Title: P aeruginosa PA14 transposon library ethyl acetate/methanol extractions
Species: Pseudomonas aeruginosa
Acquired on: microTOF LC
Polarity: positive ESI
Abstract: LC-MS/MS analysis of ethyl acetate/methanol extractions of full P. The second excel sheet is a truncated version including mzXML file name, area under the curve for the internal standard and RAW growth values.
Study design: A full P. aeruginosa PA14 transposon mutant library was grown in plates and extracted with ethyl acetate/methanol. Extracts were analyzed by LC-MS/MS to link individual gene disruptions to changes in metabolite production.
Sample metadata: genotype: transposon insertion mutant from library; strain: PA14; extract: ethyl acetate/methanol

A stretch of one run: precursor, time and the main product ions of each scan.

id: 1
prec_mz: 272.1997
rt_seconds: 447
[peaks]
{116.0485, 69}, {146.0547, 83}, {159.0683, 209}, {160.0680, 61}, {172.0715, 242}, {173.0926, 85}, {175.0594, 63}, {184.0757, 366}
{185.0802, 58}, {187.0578, 91}, {188.0672, 138}, {189.0156, 58}, {200.0653, 80}, {214.1158, 80}, {259.1897, 63}, {270.1824, 402}
{272.1992, 999}

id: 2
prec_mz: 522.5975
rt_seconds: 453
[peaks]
{89.9536, 656}, {160.0713, 999}, {242.1559, 593}, {296.3491, 718}, {298.3275, 749}, {397.3630, 718}, {479.3189, 656}, {482.3503, 780}
{504.3946, 687}

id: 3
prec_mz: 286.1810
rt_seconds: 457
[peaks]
{104.0553, 48}, {146.0582, 191}, {147.0630, 70}, {159.0665, 116}, {160.0679, 56}, {172.0680, 51}, {174.0464, 115}, {175.0583, 999}
{176.0624, 46}, {186.0533, 939}, {187.0550, 96}, {188.0701, 236}, {190.0829, 48}, {198.0857, 106}, {202.0901, 45}, {212.0929, 43}
{216.0939, 43}, {253.9680, 51}

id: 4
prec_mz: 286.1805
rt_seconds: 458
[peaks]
{120.0774, 47}, {146.0567, 82}, {147.0618, 110}, {159.0655, 52}, {174.0581, 85}, {175.0609, 684}, {176.0665, 97}, {185.0776, 45}
{186.0514, 910}, {187.0549, 73}, {188.0684, 251}, {189.0689, 43}, {200.0647, 198}, {201.0642, 51}, {202.0841, 105}, {217.0982, 37}
{272.1927, 41}, {286.1772, 999}

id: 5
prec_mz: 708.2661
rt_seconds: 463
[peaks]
{299.0209, 138}, {315.0498, 55}, {317.0392, 91}, {333.0533, 95}, {335.0606, 48}, {383.0724, 125}, {415.1031, 65}, {417.1089, 68}
{433.1164, 47}, {611.1602, 51}, {651.2003, 127}, {652.1893, 73}, {653.1953, 86}, {667.2258, 999}, {668.2314, 439}, {669.2278, 452}
{670.2291, 143}, {685.2371, 61}

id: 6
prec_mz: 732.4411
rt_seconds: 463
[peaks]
{159.0672, 62}, {240.1432, 54}, {241.1611, 64}, {258.1482, 167}, {259.1411, 57}, {260.1570, 71}, {274.1430, 99}, {370.1118, 70}
{426.1853, 93}, {470.2121, 100}, {471.2043, 70}, {518.1899, 61}, {526.2645, 515}, {527.2725, 236}, {528.2800, 79}, {676.3683, 135}
{677.3763, 138}, {732.4317, 999}

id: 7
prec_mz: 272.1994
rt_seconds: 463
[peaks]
{108.0468, 121}, {146.0549, 248}, {159.0708, 280}, {172.0773, 242}, {173.0741, 82}, {174.0565, 59}, {175.0634, 277}, {183.0586, 109}
{184.0659, 53}, {185.0766, 139}, {186.0796, 141}, {189.0705, 156}, {198.0901, 88}, {228.1014, 62}, {270.1806, 357}, {272.1970, 999}

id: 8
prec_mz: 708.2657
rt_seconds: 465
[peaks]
{276.1526, 67}, {279.1051, 69}, {299.0192, 126}, {317.0329, 112}, {333.0569, 95}, {334.7367, 72}, {383.0737, 141}, {385.0737, 95}
{415.1073, 76}, {433.0969, 88}, {445.0597, 71}, {651.1947, 151}, {667.2283, 999}, {668.2358, 597}, {669.2325, 469}, {670.2407, 202}
{671.2476, 84}, {685.2293, 80}

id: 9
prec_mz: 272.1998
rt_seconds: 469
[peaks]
{118.0761, 111}, {119.0756, 73}, {146.0587, 70}, {159.0662, 144}, {160.0710, 79}, {170.0536, 62}, {172.0752, 164}, {173.0884, 76}
{174.0773, 94}, {175.0605, 208}, {184.0725, 360}, {185.0850, 132}, {186.0914, 70}, {200.1014, 62}, {215.8261, 79}, {230.1976, 88}
{270.1887, 460}, {272.1986, 999}

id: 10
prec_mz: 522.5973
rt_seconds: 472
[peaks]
{154.1205, 69}, {258.1543, 89}, {271.3246, 62}, {298.3480, 49}, {301.1429, 89}, {464.5194, 76}, {479.3352, 62}, {480.4103, 62}
{481.3808, 46}, {482.3313, 69}, {484.4359, 46}, {500.3345, 108}, {519.3871, 122}, {522.5903, 999}

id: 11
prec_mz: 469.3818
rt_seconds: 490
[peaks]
{95.0796, 81}, {102.0907, 94}, {274.1902, 75}, {287.1728, 69}, {289.1983, 62}, {311.3052, 197}, {312.2970, 103}, {317.3069, 84}
{328.3421, 91}, {368.3573, 999}, {369.3481, 131}, {412.3734, 162}, {441.4487, 72}, {469.3803, 297}

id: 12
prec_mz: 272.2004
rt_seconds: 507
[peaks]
{130.0644, 82}, {159.0684, 783}, {160.0645, 76}, {168.0815, 108}, {170.0540, 55}, {172.0773, 257}, {175.0561, 55}, {183.0696, 85}
{184.0768, 430}, {185.0829, 272}, {187.1193, 79}, {188.0850, 82}, {198.0931, 108}, {257.1115, 76}, {270.1849, 482}, {272.2008, 999}

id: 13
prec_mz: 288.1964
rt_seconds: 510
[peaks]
{146.0542, 122}, {158.0562, 126}, {159.0682, 122}, {162.0534, 118}, {170.0945, 118}, {171.0686, 101}, {174.0540, 126}, {175.0614, 751}
{176.0649, 162}, {181.0131, 110}, {186.0524, 682}, {188.0679, 284}, {198.0838, 122}, {199.0921, 146}, {201.0731, 101}, {202.0899, 110}
{228.1415, 110}, {286.1781, 999}
